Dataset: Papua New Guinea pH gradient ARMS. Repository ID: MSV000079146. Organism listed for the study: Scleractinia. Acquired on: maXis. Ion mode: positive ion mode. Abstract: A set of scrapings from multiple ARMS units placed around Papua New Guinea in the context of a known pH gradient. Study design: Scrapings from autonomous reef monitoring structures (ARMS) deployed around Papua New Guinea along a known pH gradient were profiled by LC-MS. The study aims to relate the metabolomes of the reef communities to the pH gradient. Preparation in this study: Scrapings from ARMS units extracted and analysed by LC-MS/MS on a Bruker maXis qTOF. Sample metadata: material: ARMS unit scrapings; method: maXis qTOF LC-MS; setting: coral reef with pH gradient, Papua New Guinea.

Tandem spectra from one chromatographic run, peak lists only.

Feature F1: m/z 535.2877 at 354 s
+++, above 30% of base peak | 104.106 / 535.286
++, 10-30% | 105.105 / 365.274 / 373.231
+, below 10% | 123.119 / 132.103 / 133.101 / 203.178 / 246.073 / 259.273 / 259.950 / 297.082 / 297.213 / 300.971 / 322.126 / 339.162 / 359.111 / 374.221 / 377.048 / 383.172 / 394.848 / 446.418 / 475.284 / 490.369 / 498.823 / 516.314 / 533.288

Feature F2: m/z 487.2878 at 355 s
+++, above 30% of base peak | 487.283
++, 10-30% | 113.093 / 147.116 / 173.080 / 235.203 / 309.252 / 402.226 / 404.244
+, below 10% | 95.084 / 121.102 / 123.115 / 124.088 / 133.099 / 134.099 / 135.113 / 150.972 / 165.130 / 182.053 / 185.041 / 201.161 / 205.129 / 217.182 / 236.208 / 259.075 / 289.154 / 335.248 / 363.268 / 428.313

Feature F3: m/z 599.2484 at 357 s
+++, above 30% of base peak | 599.252
++, 10-30% | 183.992 / 211.067 / 265.956 / 596.241
+, below 10% | 158.964 / 226.951 / 227.143 / 237.125 / 269.134 / 272.106 / 279.906 / 295.162 / 297.004 / 321.952 / 324.887 / 333.172 / 343.023 / 345.023 / 375.254 / 385.157 / 385.255 / 392.871 / 405.211 / 438.115 / 517.415 / 532.296 / 566.324

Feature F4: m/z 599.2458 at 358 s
+++, above 30% of base peak | 599.247
++, 10-30% | 95.084 / 167.066 / 184.076 / 228.145 / 263.198 / 293.048 / 400.882 / 444.792 / 505.321 / 514.737 / 596.401 / 596.860 / 597.366
+, below 10% | 158.966 / 165.091 / 173.129 / 181.085 / 212.979 / 213.168 / 243.930 / 271.991 / 298.095 / 305.195 / 383.175 / 392.874 / 435.302 / 507.348

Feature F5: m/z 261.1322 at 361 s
+++, above 30% of base peak | 261.130
++, 10-30% | 151.004 / 197.128 / 259.116
+, below 10% | 107.968 / 130.999 / 143.992 / 146.097 / 155.895 / 163.976 / 178.928 / 190.979 / 194.916 / 198.963 / 200.927 / 204.984 / 233.029 / 238.951

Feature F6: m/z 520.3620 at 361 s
+++, above 30% of base peak | 184.074 / 520.360
++, 10-30% | 133.103 / 164.078 / 164.971 / 185.076 / 218.139 / 220.947 / 236.153 / 239.111 / 261.123 / 326.168 / 330.973 / 337.084 / 354.889 / 375.277 / 380.003 / 398.881 / 403.136 / 415.279 / 416.123 / 431.279 / 481.224 / 502.328 / 502.373 / 516.340 / 518.311 / 518.357

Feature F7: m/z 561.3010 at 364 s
+++, above 30% of base peak | 104.107 / 132.098 / 501.286 / 561.300
++, 10-30% | 105.109 / 173.080 / 178.106 / 184.073 / 217.951 / 220.936 / 234.133 / 241.298 / 253.093 / 253.150 / 262.917 / 287.204 / 288.927 / 292.895 / 295.944 / 325.992 / 351.899 / 361.273 / 366.903 / 377.906 / 472.086 / 484.249 / 491.339 / 534.170

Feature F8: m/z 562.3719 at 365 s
+++, above 30% of base peak | 104.107 / 562.375
++, 10-30% | 132.102 / 158.968 / 185.030 / 207.129 / 279.186 / 352.848 / 392.901 / 424.224 / 489.294 / 501.285 / 507.250
+, below 10% | 102.056 / 105.111 / 123.035 / 185.144 / 220.943 / 236.101 / 236.937 / 252.147 / 277.204 / 288.920 / 339.254 / 380.887 / 412.206 / 454.226 / 475.299

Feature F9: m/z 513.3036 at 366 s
+++, above 30% of base peak | 513.303
++, 10-30% | 335.245
+, below 10% | 104.103 / 107.083 / 109.065 / 111.040 / 133.098 / 134.097 / 159.129 / 165.165 / 173.137 / 175.004 / 203.044 / 203.172 / 219.169 / 261.221 / 262.218 / 266.251 / 283.181 / 293.062 / 317.215 / 336.265 / 347.659 / 356.176 / 397.133 / 403.021 / 509.345 / 511.276

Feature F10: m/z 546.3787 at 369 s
+++, above 30% of base peak | 184.075 / 546.381
++, 10-30% | 127.034 / 144.107 / 187.023 / 214.049 / 235.094 / 236.151 / 272.086 / 272.937 / 331.850 / 371.830 / 442.294 / 476.808 / 527.344
+, below 10% | 185.082 / 281.146 / 289.168 / 290.910 / 298.942 / 299.017 / 300.920 / 369.267 / 404.846 / 437.198 / 505.227 / 526.841 / 544.346

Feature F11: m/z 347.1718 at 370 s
+++, above 30% of base peak | 233.092 / 289.153
++, 10-30% | 177.028 / 290.155 / 293.049 / 307.165
+, below 10% | 123.086 / 127.109 / 136.105 / 140.135 / 147.029 / 152.991 / 168.084 / 205.041 / 229.079 / 234.109 / 234.938 / 253.072 / 255.059 / 266.153 / 268.145 / 275.155 / 291.159 / 291.189 / 313.199 / 319.219 / 335.008 / 345.222

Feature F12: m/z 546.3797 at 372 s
+++, above 30% of base peak | 546.376
+, below 10% | 100.105 / 105.070 / 115.959 / 144.099 / 145.102 / 149.131 / 162.105 / 173.135 / 226.956 / 233.230 / 236.150 / 238.161 / 337.219 / 361.287 / 384.188 / 401.911 / 409.201 / 426.170 / 438.193 / 441.297 / 443.290 / 459.257 / 483.418 / 485.284 / 486.332 / 520.810 / 528.370

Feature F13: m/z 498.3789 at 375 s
+++, above 30% of base peak | 236.150 / 498.379
++, 10-30% | 184.074
+, below 10% | 104.105 / 115.073 / 123.035 / 134.995 / 143.074 / 144.107 / 158.964 / 164.121 / 165.025 / 182.053 / 189.157 / 237.150 / 271.010 / 279.157 / 314.281 / 337.197 / 337.271 / 338.275 / 365.160 / 407.308 / 422.881 / 480.359 / 481.385 / 482.386 / 496.213

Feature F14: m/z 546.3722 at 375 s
+++, above 30% of base peak | 184.073 / 546.380
++, 10-30% | 105.109 / 137.136 / 157.007 / 174.147 / 204.876 / 232.085 / 236.154 / 245.948 / 259.174 / 269.211 / 295.165 / 303.130 / 304.210 / 307.183 / 318.138 / 326.786 / 394.434 / 430.875 / 432.256 / 441.290 / 458.297 / 485.270 / 487.189 / 514.295 / 528.361 / 529.354

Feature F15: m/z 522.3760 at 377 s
+++, above 30% of base peak | 236.147 / 522.377
++, 10-30% | 144.106 / 165.160 / 184.077 / 185.076 / 186.074 / 187.019 / 194.163 / 219.074 / 244.072 / 247.242 / 252.884 / 299.919 / 304.017 / 313.272 / 323.248 / 331.092 / 334.246 / 344.878 / 372.809 / 388.809 / 407.090 / 407.202 / 426.239 / 434.289 / 435.190 / 508.192

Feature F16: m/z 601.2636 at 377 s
+++, above 30% of base peak | 601.260
+, below 10% | 107.968 / 150.124 / 155.006 / 158.973 / 190.920 / 198.962 / 220.943 / 226.968 / 245.140 / 262.916 / 270.989 / 288.940 / 289.163 / 306.998 / 309.009 / 335.240 / 346.020 / 357.152 / 358.134 / 360.171 / 373.242 / 393.262 / 441.278 / 443.272 / 472.202 / 572.219 / 599.259

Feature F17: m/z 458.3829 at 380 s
+++, above 30% of base peak | 458.380
++, 10-30% | 159.999 / 161.124 / 178.032 / 231.095 / 250.098 / 261.254 / 271.105 / 275.204 / 278.980 / 308.912 / 311.194 / 318.227 / 333.076 / 338.920 / 343.885 / 353.211 / 359.239 / 365.049 / 389.064 / 391.195 / 397.114 / 410.200 / 412.206 / 423.192
+, below 10% | 128.032 / 180.013 / 299.254

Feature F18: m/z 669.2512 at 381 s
+++, above 30% of base peak | 601.265
++, 10-30% | 507.814 / 595.236 / 602.266 / 602.321 / 603.268
+, below 10% | 158.964 / 184.116 / 263.001 / 283.017 / 305.125 / 328.920 / 347.207 / 364.198 / 367.975 / 385.207 / 403.237 / 435.311 / 442.231 / 469.202 / 475.192 / 479.187 / 581.273 / 601.161 / 604.244 / 604.291 / 621.263 / 643.308

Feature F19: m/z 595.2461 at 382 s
+++, above 30% of base peak | 595.244
++, 10-30% | 264.969 / 282.979 / 300.986 / 357.007 / 535.219
+, below 10% | 152.986 / 182.997 / 201.004 / 239.237 / 246.960 / 262.111 / 265.116 / 265.971 / 284.979 / 295.198 / 297.996 / 302.984 / 313.200 / 331.217 / 369.224 / 375.032 / 387.240 / 388.240 / 397.237 / 467.189 / 536.226 / 577.237

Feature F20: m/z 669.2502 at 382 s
+++, above 30% of base peak | 601.264 / 602.255
++, 10-30% | 129.075 / 181.101 / 188.009 / 195.099 / 221.156 / 254.260 / 262.920 / 270.984 / 288.922 / 339.166 / 393.185 / 404.029 / 437.273 / 449.126 / 494.866 / 539.353 / 558.206 / 603.267 / 604.254 / 637.351 / 669.247
+, below 10% | 171.103 / 302.797 / 345.021 / 381.999 / 461.235

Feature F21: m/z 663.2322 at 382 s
+++, above 30% of base peak | 304.956 / 378.991 / 501.184 / 617.231 / 618.229
++, 10-30% | 135.980 / 244.939 / 246.957 / 259.196 / 288.927 / 335.191 / 342.983 / 343.191 / 360.984 / 376.979 / 381.996 / 399.020 / 408.188 / 441.160 / 504.234 / 520.265 / 579.260 / 580.276 / 601.288 / 602.294 / 623.246 / 635.246 / 663.223

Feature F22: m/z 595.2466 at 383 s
+++, above 30% of base peak | 595.246
++, 10-30% | 282.974
+, below 10% | 162.077 / 217.032 / 242.111 / 264.967 / 266.959 / 283.972 / 295.196 / 300.986 / 301.994 / 314.201 / 323.023 / 331.209 / 339.016 / 357.011 / 369.223 / 375.032 / 397.217 / 425.476 / 439.249 / 441.222 / 468.198 / 513.347 / 540.323 / 559.245 / 577.233 / 578.239

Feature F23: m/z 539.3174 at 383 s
+++, above 30% of base peak | 539.318
+, below 10% | 104.107 / 105.070 / 119.085 / 133.996 / 139.077 / 145.100 / 151.155 / 157.104 / 159.111 / 161.098 / 171.116 / 175.154 / 185.035 / 203.144 / 203.179 / 209.015 / 245.227 / 251.125 / 273.269 / 287.243 / 288.244 / 307.155 / 313.268 / 361.011 / 377.326 / 394.864 / 399.111

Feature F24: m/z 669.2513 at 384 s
+++, above 30% of base peak | 601.266 / 602.268
++, 10-30% | 184.067 / 215.937 / 262.907 / 283.064 / 292.970 / 297.116 / 341.232 / 387.021 / 399.071 / 407.195 / 418.888 / 425.205 / 438.884 / 445.144 / 474.879 / 482.836 / 511.819 / 579.815 / 584.372 / 600.405 / 603.256 / 604.244 / 620.228 / 624.264 / 639.754 / 666.257

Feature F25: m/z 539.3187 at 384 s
+++, above 30% of base peak | 539.321
++, 10-30% | 110.102 / 143.088 / 157.104 / 159.111 / 279.189 / 396.007 / 406.849
+, below 10% | 135.078 / 153.128 / 171.111 / 185.040 / 195.134 / 200.954 / 205.157 / 212.122 / 227.133 / 269.214 / 274.949 / 289.028 / 317.006 / 319.936 / 337.163 / 338.268 / 477.154 / 499.258 / 500.807 / 537.292

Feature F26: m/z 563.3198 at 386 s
+++, above 30% of base peak | 563.321
++, 10-30% | 104.103 / 109.019 / 110.100 / 132.102 / 181.088 / 182.956 / 257.309 / 280.178 / 288.910 / 290.912 / 301.164 / 320.909 / 321.222 / 334.876 / 339.290 / 350.116 / 362.892 / 409.297 / 416.890 / 432.280 / 432.342 / 438.913 / 469.826 / 509.264 / 524.175 / 561.318
+, below 10% | 320.239

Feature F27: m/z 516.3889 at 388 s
+++, above 30% of base peak | 104.106 / 132.100 / 516.389
++, 10-30% | 100.927 / 114.055 / 181.112 / 188.919 / 201.006 / 203.102 / 245.225 / 331.212 / 367.182 / 370.178 / 393.213
+, below 10% | 105.110 / 135.118 / 225.113 / 226.067 / 262.920 / 302.936 / 314.849 / 324.165 / 347.229 / 363.185 / 367.250 / 433.286 / 489.088 / 514.367

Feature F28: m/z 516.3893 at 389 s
+++, above 30% of base peak | 516.385
++, 10-30% | 97.027 / 104.104 / 132.103 / 149.126 / 188.918 / 192.942 / 200.957 / 242.945 / 243.948 / 252.138 / 303.101 / 306.932 / 337.174 / 339.283 / 355.818 / 369.167 / 371.162 / 376.858 / 407.259 / 407.825 / 415.274 / 449.222 / 450.222 / 458.204 / 513.299 / 514.314 / 514.691

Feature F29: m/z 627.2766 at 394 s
+++, above 30% of base peak | 627.276
++, 10-30% | 158.964 / 200.949 / 219.022 / 220.935 / 231.086 / 239.958 / 253.972 / 262.192 / 270.982 / 288.928 / 304.921 / 343.214 / 360.879 / 365.130 / 391.329 / 399.187 / 409.214 / 421.228 / 421.295 / 436.238 / 447.243 / 456.865 / 508.260 / 563.320 / 563.382 / 584.383 / 625.455

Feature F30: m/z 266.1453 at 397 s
+++, above 30% of base peak | 131.001 / 149.011 / 156.032 / 191.030
++, 10-30% | 95.086 / 97.032 / 98.981 / 104.012 / 109.026 / 119.016 / 128.023 / 133.037 / 138.028 / 143.002 / 147.029 / 150.999 / 157.045 / 170.994 / 173.012 / 189.004 / 192.959 / 203.023 / 212.147 / 217.047 / 227.021 / 235.045 / 259.046 / 264.236

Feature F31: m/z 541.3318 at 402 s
+++, above 30% of base peak | 541.334
++, 10-30% | 123.079 / 150.126 / 151.072 / 175.130 / 200.949 / 208.923 / 257.916 / 259.090 / 283.221 / 292.900 / 297.240 / 324.914 / 338.363 / 339.232 / 354.206 / 360.931 / 361.264 / 371.162 / 401.153 / 409.878 / 465.235 / 475.959 / 510.222 / 539.158 / 539.278
+, below 10% | 253.141 / 288.923

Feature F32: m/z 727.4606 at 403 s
+++, above 30% of base peak | 339.301 / 382.211 / 457.877 / 725.482 / 727.463
++, 10-30% | 149.024 / 158.963 / 248.944 / 273.137 / 297.223 / 301.206 / 303.154 / 307.050 / 377.206 / 383.217 / 395.216 / 397.129 / 439.139 / 454.863 / 488.867 / 507.941 / 522.377 / 524.855 / 563.801 / 575.338 / 636.295 / 644.833 / 680.191

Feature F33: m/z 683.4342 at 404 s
+++, above 30% of base peak | 683.433
++, 10-30% | 109.100 / 121.127 / 125.940 / 135.004 / 180.066 / 200.952 / 226.942 / 262.920 / 291.229 / 327.935 / 335.128 / 357.161 / 367.869 / 373.250 / 396.230 / 397.229 / 461.812 / 495.261 / 496.160 / 519.153 / 544.821 / 617.254 / 635.212 / 637.175 / 645.036 / 672.455 / 681.252

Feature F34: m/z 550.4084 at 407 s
+++, above 30% of base peak | 236.149 / 550.409
++, 10-30% | 121.098 / 163.148 / 184.073 / 195.054 / 212.062 / 232.136 / 262.907 / 270.313 / 291.103 / 361.241 / 409.056 / 449.327 / 532.391 / 532.403 / 533.405
+, below 10% | 122.070 / 128.959 / 154.118 / 223.147 / 237.139 / 252.163 / 262.931 / 264.125 / 271.338 / 457.183 / 535.380

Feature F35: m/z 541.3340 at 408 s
+++, above 30% of base peak | 541.331
++, 10-30% | 220.872 / 279.150 / 321.894
+, below 10% | 130.997 / 133.085 / 158.971 / 197.108 / 200.948 / 215.069 / 226.950 / 227.944 / 235.060 / 253.119 / 267.060 / 281.145 / 283.265 / 286.307 / 295.215 / 301.140 / 308.112 / 374.883 / 395.461 / 408.276 / 455.194 / 470.785 / 539.269 / 539.343

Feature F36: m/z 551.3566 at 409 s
+++, above 30% of base peak | 551.355
++, 10-30% | 173.085 / 236.147 / 549.349
+, below 10% | 184.067 / 219.057 / 219.959 / 220.946 / 262.920 / 264.125 / 267.193 / 270.316 / 270.899 / 271.115 / 287.153 / 293.938 / 295.219 / 301.137 / 326.887 / 330.918 / 379.297 / 380.887 / 466.262 / 474.185 / 475.204 / 497.322 / 507.273 / 549.093

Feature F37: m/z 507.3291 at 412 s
+++, above 30% of base peak | 507.326
++, 10-30% | 139.122 / 142.060 / 148.995 / 158.961 / 165.081 / 165.924 / 177.133 / 215.134 / 220.941 / 224.923 / 226.951 / 236.965 / 252.885 / 256.908 / 288.934 / 292.974 / 304.952 / 306.198 / 329.159 / 339.288 / 357.124 / 372.165 / 377.807 / 421.341 / 442.194 / 443.149 / 465.203

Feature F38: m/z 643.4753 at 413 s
+++, above 30% of base peak | 643.476
++, 10-30% | 97.064 / 241.144 / 264.174 / 431.215 / 458.275 / 576.286 / 640.404 / 641.416
+, below 10% | 169.097 / 196.118 / 222.153 / 263.118 / 288.920 / 345.227 / 366.249 / 368.882 / 377.262 / 397.202 / 449.523 / 486.313 / 513.024 / 516.677 / 542.284 / 549.361 / 565.193 / 637.513 / 641.555

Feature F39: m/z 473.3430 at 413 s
+++, above 30% of base peak | 473.344
++, 10-30% | 137.134 / 140.067 / 167.008 / 169.053 / 192.145 / 200.955 / 430.298 / 453.299 / 471.314
+, below 10% | 106.951 / 111.084 / 138.030 / 174.082 / 263.121 / 265.175 / 332.892 / 333.194 / 336.139 / 340.896 / 371.171 / 387.309 / 389.156 / 392.816 / 403.258 / 416.254 / 457.317 / 458.343

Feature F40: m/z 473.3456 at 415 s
+++, above 30% of base peak | 473.343
++, 10-30% | 99.990 / 158.966 / 206.924 / 216.140 / 222.907 / 227.954 / 259.136 / 299.124 / 319.183 / 365.180 / 369.203 / 389.152 / 396.659 / 400.888 / 405.147 / 413.190 / 417.302 / 429.345 / 430.199 / 471.392
+, below 10% | 198.957 / 291.165 / 303.973 / 395.178 / 407.180 / 410.843 / 470.381

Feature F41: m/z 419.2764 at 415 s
+++, above 30% of base peak | 419.276
++, 10-30% | 155.069 / 163.146 / 169.033 / 185.087 / 200.099 / 221.062 / 227.203 / 244.914 / 271.086 / 293.145 / 308.270 / 321.143 / 332.163 / 343.137 / 350.174 / 353.376 / 371.217 / 371.252 / 417.258 / 417.319
+, below 10% | 149.085 / 248.901 / 353.272

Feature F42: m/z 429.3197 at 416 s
+++, above 30% of base peak | 429.319
++, 10-30% | 158.964 / 160.083 / 179.179 / 189.215 / 240.229 / 262.135 / 286.916 / 311.300 / 312.294 / 327.062 / 359.962 / 363.232 / 413.268 / 427.299
+, below 10% | 105.046 / 214.925 / 226.179 / 227.774 / 301.156 / 313.295 / 422.806 / 427.196

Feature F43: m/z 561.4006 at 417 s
+++, above 30% of base peak | 561.402
++, 10-30% | 211.140 / 220.935 / 297.252 / 457.297 / 513.134
+, below 10% | 265.961 / 277.187 / 288.926 / 291.161 / 291.230 / 291.988 / 292.904 / 299.146 / 318.932 / 321.246 / 325.110 / 328.380 / 336.929 / 389.129 / 402.305 / 427.069 / 463.343 / 468.843 / 500.236 / 500.334 / 543.389 / 559.061

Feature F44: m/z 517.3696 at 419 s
+++, above 30% of base peak | 517.372
++, 10-30% | 514.414
+, below 10% | 95.084 / 140.067 / 143.070 / 151.971 / 175.962 / 182.062 / 197.109 / 200.947 / 203.043 / 227.902 / 236.150 / 285.868 / 305.206 / 311.124 / 320.878 / 341.186 / 342.967 / 359.210 / 366.870 / 373.156 / 387.740 / 447.113 / 459.204 / 497.394 / 515.326 / 515.416

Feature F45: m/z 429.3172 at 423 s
+++, above 30% of base peak | 429.318
++, 10-30% | 158.962
+, below 10% | 124.999 / 140.142 / 149.044 / 176.027 / 181.048 / 226.951 / 281.119 / 312.294 / 320.015 / 363.253 / 382.249 / 382.288 / 410.455 / 424.504 / 425.181 / 427.211 / 427.334

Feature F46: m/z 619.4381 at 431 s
+++, above 30% of base peak | 619.435
++, 10-30% | 123.113 / 138.137 / 177.117 / 185.074 / 267.090 / 267.146 / 278.908 / 279.916 / 281.917 / 288.928 / 289.161 / 291.232 / 306.215 / 321.195 / 344.140 / 351.247 / 362.268 / 371.198 / 377.230 / 391.215 / 398.901 / 401.223 / 405.413 / 430.884 / 506.839 / 576.204 / 617.393

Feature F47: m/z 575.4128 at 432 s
+++, above 30% of base peak | 575.413
++, 10-30% | 158.971 / 428.887
+, below 10% | 95.084 / 97.106 / 98.102 / 111.113 / 112.121 / 125.133 / 147.962 / 151.138 / 181.193 / 195.213 / 200.950 / 305.898 / 307.955 / 314.846 / 338.822 / 361.373 / 439.127 / 442.299 / 473.303 / 505.286 / 506.257 / 519.376 / 521.070 / 539.123 / 572.293

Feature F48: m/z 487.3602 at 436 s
+++, above 30% of base peak | 487.364
+, below 10% | 98.998 / 224.992 / 269.157 / 272.232 / 280.903 / 282.901 / 284.920 / 289.934 / 297.039 / 322.031 / 346.212 / 346.971 / 359.139 / 367.214 / 371.233 / 373.168 / 401.167 / 457.275 / 480.480 / 481.588 / 485.303

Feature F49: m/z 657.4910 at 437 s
+++, above 30% of base peak | 657.493
++, 10-30% | 655.292
+, below 10% | 275.103 / 288.928 / 304.911 / 313.185 / 347.201 / 353.108 / 359.007 / 365.157 / 383.204 / 390.166 / 403.255 / 471.289 / 472.919 / 481.428 / 488.171 / 495.236 / 509.209 / 516.167 / 547.223 / 549.217 / 560.840 / 573.195 / 591.434 / 607.225 / 647.579 / 655.519

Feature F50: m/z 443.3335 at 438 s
+++, above 30% of base peak | 443.335
++, 10-30% | 159.114 / 168.937 / 177.085 / 398.365
+, below 10% | 153.090 / 175.036 / 220.932 / 223.055 / 234.158 / 240.085 / 245.066 / 261.133 / 267.084 / 267.129 / 288.911 / 323.156 / 345.256 / 367.164 / 370.087

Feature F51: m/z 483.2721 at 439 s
+++, above 30% of base peak | 483.270
++, 10-30% | 180.135 / 215.142 / 232.928 / 261.186 / 262.925 / 275.074 / 277.171 / 288.920 / 306.900 / 341.078 / 341.188 / 366.373 / 385.715 / 400.248 / 413.200 / 425.262 / 441.255 / 481.275
+, below 10% | 166.015 / 231.055 / 404.796 / 425.225 / 463.819 / 477.463 / 478.206
